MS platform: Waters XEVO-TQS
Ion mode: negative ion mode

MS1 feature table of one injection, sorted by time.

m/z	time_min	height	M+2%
295.561	5.74	9.0e6	-
295.881	5.74	5.9e6	-
296.073	5.74	5.7e6	-
295.689	5.74	5.6e6	-
295.753	5.74	5.2e6	-
296.009	5.74	5.1e6	-
295.817	5.74	4.8e6	-
295.945	5.74	4.7e6	-
294.536	5.74	4.7e6	-
296.137	5.74	3.8e6	-
225.638	5.74	3.0e6	-
294.792	5.78	1.5e7	-
295.305	5.78	1.4e7	-
294.600	5.78	9.3e6	-
207.900	5.78	3.4e6	-
212.511	5.78	3.2e6	-
292.872	5.78	3.0e6	-
326.936	5.78	2.4e6	-
203.802	5.81	6.2e6	-
317.139	5.85	6.4e6	-
316.947	5.85	4.7e6	-
316.883	5.85	4.7e6	-
317.011	5.85	4.2e6	-
226.342	5.85	3.2e6	-
316.691	5.85	3.1e6	-
316.627	5.85	2.9e6	-
226.150	5.85	2.7e6	-
327.000	5.85	2.7e6	-
223.781	5.88	4.6e6	-
282.883	5.91	5.9e6	-
221.796	5.91	3.5e6	-
230.248	5.91	3.5e6	-
207.836	5.91	2.3e6	-
283.203	5.95	9.3e6	-
283.331	5.95	9.1e6	-
283.139	5.95	8.8e6	-
282.819	5.95	7.4e6	-
283.267	5.95	7.0e6	-
283.395	5.95	6.7e6	-
282.947	5.95	6.6e6	-
283.075	5.95	6.3e6	-
283.011	5.95	6.3e6	-
283.523	5.95	4.3e6	-
224.037	5.95	4.0e6	-
283.587	5.95	3.9e6	-
138.164	5.95	3.7e6	-
308.943	5.98	1.3e7	-
309.071	5.98	1.3e7	-
309.199	5.98	1.2e7	-
309.263	5.98	1.0e7	-
308.687	5.98	6.9e6	-
309.712	5.98	6.7e6	-
61.379	5.98	5.2e6	-
212.703	5.98	5.2e6	-
237.100	5.98	4.7e6	-
223.589	5.98	4.6e6	-
138.036	5.98	3.4e6	-
212.447	5.98	3.0e6	-
135.795	6.02	3.8e7	-
62.147	6.02	1.7e7	-
308.879	6.02	1.1e7	-
309.519	6.02	9.9e6	-
308.751	6.02	8.5e6	-
309.391	6.02	8.2e6	-
62.339	6.02	7.1e6	-
95.129	6.02	5.3e6	-
224.229	6.02	3.9e6	-
95.257	6.02	3.8e6	-
224.293	6.02	2.8e6	-
135.474	6.05	2.3e7	-
61.827	6.05	1.9e7	-
61.699	6.05	1.9e7	-
61.891	6.05	1.8e7	-
61.955	6.05	1.8e7	-
61.571	6.05	1.3e7	-
309.135	6.05	1.1e7	-
309.007	6.05	1.1e7	-
309.455	6.05	1.1e7	-
308.815	6.05	1.1e7	-
309.327	6.05	1.0e7	-
61.443	6.05	9.2e6	-
309.584	6.05	8.9e6	-
309.648	6.05	6.6e6	-
138.100	6.05	5.1e6	-
213.343	6.05	3.8e6	-
212.575	6.05	3.7e6	-
138.228	6.05	3.6e6	-
233.322	6.05	3.6e6	-
298.954	6.08	3.8e7	-
136.307	6.08	3.7e7	-
299.083	6.08	3.6e7	-
299.147	6.08	3.6e7	-
299.275	6.08	3.5e7	-
299.211	6.08	3.5e7	-
299.019	6.08	3.3e7	-
299.403	6.08	3.1e7	-
296.457	6.08	3.0e7	-
299.467	6.08	2.8e7	-
299.659	6.08	2.0e7	-
61.763	6.08	1.7e7	-
61.635	6.08	1.6e7	-
62.019	6.08	1.6e7	-
299.723	6.08	1.5e7	-
61.507	6.08	1.3e7	-
296.201	6.08	6.6e6	-
310.288	6.08	4.1e6	-
137.844	6.08	3.7e6	-
298.890	6.12	3.7e7	-
135.539	6.12	3.1e7	-
299.339	6.12	3.0e7	-
136.371	6.12	3.0e7	-
299.531	6.12	2.4e7	-
299.595	6.12	2.2e7	-
296.393	6.12	1.6e7	-
296.329	6.12	1.2e7	-
62.275	6.12	1.1e7	-
296.265	6.12	9.7e6	-
169.479	6.12	5.9e6	-
213.087	6.12	5.3e6	-
213.151	6.12	5.1e6	-
137.332	6.12	4.9e6	-
212.767	6.12	4.6e6	-
147.386	6.12	3.3e6	-
278.977	6.12	2.6e6	-
247.857	6.15	5.6e6	-
213.023	6.15	4.9e6	-
213.215	6.15	4.7e6	-
137.524	6.15	4.1e6	-
168.390	6.15	4.1e6	-
225.254	6.15	2.9e6	-
132.273	6.15	2.9e6	-
803.133	6.15	2.8e6	-
323.222	6.19	1.6e7	-
323.478	6.19	8.8e6	-
236.331	6.19	3.4e6	-
323.158	6.22	1.3e7	-
323.030	6.22	1.3e7	-
323.286	6.22	1.2e7	-
224.677	6.22	7.7e6	-
322.902	6.25	1.2e7	-
323.350	6.25	1.1e7	-
323.414	6.25	1.0e7	-
323.542	6.25	9.2e6	-
226.854	6.25	5.2e6	-
247.921	6.25	4.6e6	-
212.639	6.25	4.4e6	-
226.598	6.25	4.3e6	-
323.094	6.29	1.3e7	-
322.774	6.29	1.3e7	-
322.966	6.29	1.1e7	-
322.710	6.29	1.0e7	-
322.646	6.29	9.6e6	-
322.838	6.29	9.4e6	-
441.032	6.32	3.1e7	-
314.066	6.32	1.3e7	-
313.938	6.32	1.2e7	-
314.002	6.32	1.2e7	-
314.258	6.32	9.9e6	-
314.130	6.32	9.7e6	-
409.147	6.32	8.8e6	-
412.989	6.32	7.1e6	-
412.732	6.32	6.6e6	-
276.864	6.32	6.1e6	-
276.672	6.32	4.9e6	-
313.617	6.36	3.5e7	-
441.096	6.36	2.7e7	-
441.224	6.36	2.6e7	-
440.904	6.36	2.5e7	-
441.416	6.36	2.3e7	-
441.160	6.36	2.3e7	-
440.968	6.36	2.2e7	-
441.288	6.36	2.2e7	-
441.352	6.36	2.2e7	-
440.840	6.36	2.2e7	-
440.711	6.36	2.0e7	-
440.776	6.36	2.0e7	-
441.480	6.36	1.9e7	-
441.544	6.36	1.8e7	-
440.648	6.36	1.7e7	-
313.809	6.36	1.5e7	-
441.608	6.36	1.5e7	-
313.874	6.36	1.4e7	-
441.672	6.36	1.4e7	-
440.583	6.36	1.3e7	-
314.194	6.36	1.0e7	-
314.450	6.36	7.3e6	-
276.800	6.36	6.2e6	-
276.992	6.36	5.9e6	-
441.864	6.36	5.9e6	-
178.380	6.36	5.6e6	-
442.184	6.36	5.5e6	-
224.421	6.36	4.6e6	-
226.790	6.36	4.3e6	-
313.681	6.39	2.9e7	-
310.416	6.39	2.5e7	-
313.745	6.39	2.0e7	-
323.606	6.39	9.8e6	-
276.608	6.39	4.6e6	-
132.529	6.42	3.8e7	-
135.218	6.42	3.7e7	-
174.409	6.42	3.1e7	-
132.465	6.42	2.9e7	-
134.386	6.42	2.9e7	-
146.681	6.42	1.6e7	-
146.745	6.42	1.6e7	-
147.130	6.42	1.5e7	-
304.717	6.42	1.5e7	-
147.001	6.42	1.4e7	-
147.258	6.42	1.4e7	-
146.553	6.42	1.4e7	-
304.781	6.42	1.3e7	-
304.909	6.42	1.3e7	-
146.617	6.42	1.3e7	-
146.809	6.42	1.3e7	-
147.194	6.42	1.3e7	-
305.037	6.42	1.2e7	-
304.973	6.42	1.2e7	-
174.345	6.42	1.1e7	-
305.229	6.42	1.1e7	-
147.322	6.42	1.1e7	-
304.461	6.42	1.0e7	-
135.410	6.42	9.8e6	-
337.244	6.42	9.5e6	-
305.101	6.42	8.9e6	-
224.613	6.42	7.5e6	-
174.281	6.42	7.4e6	-
134.258	6.42	7.2e6	-
157.376	6.42	6.3e6	-
146.425	6.42	6.3e6	-
225.125	6.42	6.2e6	-
305.422	6.42	6.2e6	-
276.928	6.42	6.1e6	-
226.726	6.42	5.9e6	-
276.736	6.42	5.4e6	-
255.861	6.42	4.7e6	-
255.541	6.42	4.5e6	-
180.429	6.42	4.2e6	-
248.113	6.42	4.2e6	-
180.365	6.42	4.1e6	-
133.169	6.46	3.8e7	-
175.370	6.46	3.7e7	-
134.450	6.46	3.1e7	-
135.282	6.46	2.7e7	-
175.434	6.46	2.6e7	-
132.401	6.46	2.6e7	-
136.435	6.46	2.1e7	-
136.755	6.46	2.0e7	-
136.883	6.46	2.0e7	-
137.011	6.46	1.9e7	-
137.075	6.46	1.9e7	-
136.947	6.46	1.9e7	-
136.627	6.46	1.8e7	-
136.819	6.46	1.8e7	-
136.499	6.46	1.8e7	-
137.139	6.46	1.8e7	-
133.297	6.46	1.8e7	-
137.204	6.46	1.8e7	-
136.691	6.46	1.7e7	-
136.563	6.46	1.7e7	-
146.937	6.46	1.6e7	-
134.322	6.46	1.6e7	-
135.346	6.46	1.6e7	-
146.873	6.46	1.5e7	-
147.065	6.46	1.4e7	-
304.845	6.46	1.3e7	-
175.498	6.46	1.3e7	-
305.165	6.46	1.2e7	-
304.653	6.46	1.2e7	-
305.294	6.46	1.1e7	-
137.268	6.46	1.1e7	-
133.361	6.46	1.0e7	-
146.489	6.46	1.0e7	-
304.589	6.46	9.8e6	-
304.525	6.46	9.0e6	-
147.386	6.46	8.4e6	-
156.287	6.46	7.6e6	-
225.061	6.46	7.4e6	-
155.326	6.46	7.2e6	-
336.796	6.46	6.8e6	-
224.933	6.46	6.6e6	-
337.372	6.46	6.6e6	-
181.197	6.46	6.0e6	-
157.440	6.49	9.7e6	-
336.860	6.49	9.1e6	-
336.924	6.49	8.2e6	-
226.982	6.49	5.6e6	-
247.601	6.49	5.3e6	-
454.861	6.53	3.8e7	-
454.797	6.53	3.7e7	-
455.373	6.53	3.6e7	-
454.733	6.53	3.4e7	-
327.896	6.53	3.4e7	-
455.501	6.53	3.3e7	-
455.565	6.53	3.1e7	-
455.629	6.53	2.7e7	-
454.669	6.53	2.6e7	-
328.024	6.53	2.5e7	-
328.088	6.53	2.4e7	-
328.280	6.53	2.3e7	-
328.408	6.53	2.3e7	-
455.757	6.53	2.1e7	-
328.600	6.53	1.6e7	-
336.988	6.53	1.1e7	-
337.052	6.53	1.1e7	-
337.116	6.53	1.0e7	-
337.180	6.53	9.8e6	-
337.308	6.53	8.0e6	-
336.732	6.53	7.6e6	-
182.926	6.53	6.7e6	-
455.181	6.56	3.8e7	-
454.925	6.56	3.8e7	-
454.989	6.56	3.7e7	-
455.245	6.56	3.7e7	-
455.437	6.56	3.2e7	-
455.309	6.56	3.1e7	-
455.693	6.56	2.0e7	-
328.344	6.56	2.0e7	-
454.605	6.56	1.6e7	-
422.912	6.56	1.5e7	-
332.762	6.56	6.2e6	-
224.485	6.59	5.8e6	-
247.793	6.59	5.2e6	-
178.316	6.59	5.0e6	-
236.267	6.63	5.2e6	-
225.125	6.73	5.0e6	-
468.882	6.76	2.0e7	-
469.074	6.76	1.7e7	-
469.330	6.80	1.4e7	-
237.100	6.80	1.3e7	-
233.322	6.80	1.2e7	-
161.474	6.80	9.9e6	-
237.164	6.80	9.0e6	-
233.386	6.80	8.2e6	-
62.083	6.80	7.3e6	-
162.242	6.80	6.7e6	-
234.474	6.83	3.3e7	-
234.602	6.83	3.2e7	-
234.795	6.83	3.1e7	-
234.859	6.83	3.0e7	-
234.666	6.83	3.0e7	-
133.233	6.83	2.8e7	-
235.115	6.83	2.7e7	-
233.194	6.83	2.7e7	-
234.410	6.83	2.7e7	-
235.179	6.83	2.2e7	-
233.258	6.83	2.0e7	-
159.873	6.83	1.9e7	-
159.809	6.83	1.6e7	-
132.337	6.83	1.6e7	-
159.553	6.83	1.5e7	-
135.346	6.83	1.4e7	-
236.844	6.83	1.3e7	-
161.666	6.83	1.2e7	-
161.794	6.83	1.2e7	-
236.331	6.83	1.1e7	-
162.114	6.83	8.6e6	-
61.699	6.83	7.7e6	-
224.549	6.83	6.6e6	-
62.019	6.83	6.4e6	-
313.361	6.83	6.4e6	-
233.130	6.87	3.7e7	-
232.489	6.87	3.4e7	-
230.696	6.87	2.8e7	-
234.923	6.87	2.6e7	-
230.632	6.87	2.4e7	-
231.017	6.87	2.4e7	-
231.081	6.87	2.1e7	-
230.440	6.87	1.9e7	-
159.745	6.87	1.9e7	-
231.145	6.87	1.8e7	-
160.065	6.87	1.7e7	-
159.937	6.87	1.6e7	-
159.617	6.87	1.6e7	-
236.651	6.87	1.5e7	-
235.243	6.87	1.5e7	-
160.001	6.87	1.5e7	-
160.193	6.87	1.5e7	-
160.129	6.87	1.5e7	-
159.489	6.87	1.4e7	-
159.425	6.87	1.2e7	-
231.209	6.87	1.2e7	-
161.922	6.87	1.1e7	-
161.730	6.87	1.1e7	-
236.459	6.87	1.1e7	-
162.050	6.87	1.0e7	-
235.307	6.87	1.0e7	-
159.361	6.87	9.7e6	-
161.858	6.87	9.6e6	-
161.538	6.87	9.3e6	-
160.257	6.87	9.1e6	-
161.986	6.87	9.0e6	-
161.410	6.87	8.8e6	-
161.602	6.87	8.3e6	-
162.178	6.87	8.3e6	-
137.268	6.87	7.9e6	-
134.258	6.87	5.5e6	-
232.425	6.90	3.6e7	-
234.731	6.90	3.1e7	-
234.987	6.90	2.6e7	-
230.760	6.90	2.5e7	-
